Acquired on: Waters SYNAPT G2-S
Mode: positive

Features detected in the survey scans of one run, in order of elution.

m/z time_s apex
197.124 145 1.8e2
122.057 145 1.6e2
158.010 145 1.1e2
794.569 146 3.7e2
403.528 146 2.6e2
805.559 146 2.5e2
149.023 146 2.4e2
450.009 146 1.6e2
816.549 146 1.4e2
338.962 146 1.1e2
171.146 146 2.0e2
132.098 146 1.4e2
99.977 146 1.2e2
140.000 147 3.6e2
384.556 147 1.9e2
794.069 147 3.0e2
413.257 147 1.7e2
105.032 147 1.3e2
133.063 147 7.0e1
198.972 147 1.3e2
786.583 148 2.8e2
240.984 148 3.6e2
768.097 148 2.5e2
797.072 148 1.3e2
130.931 148 1.1e2
195.119 149 1.4e2
384.553 149 1.7e2
156.964 149 1.4e2
776.604 150 2.4e2
170.126 150 1.4e2
183.109 150 3.4e2
142.033 150 1.2e2
787.098 150 7.5e1
159.056 151 1.8e2
214.952 151 1.8e2
242.980 151 1.6e2
157.040 151 2.6e2
126.020 151 1.6e2
99.977 151 1.5e2
84.994 153 1.5e2
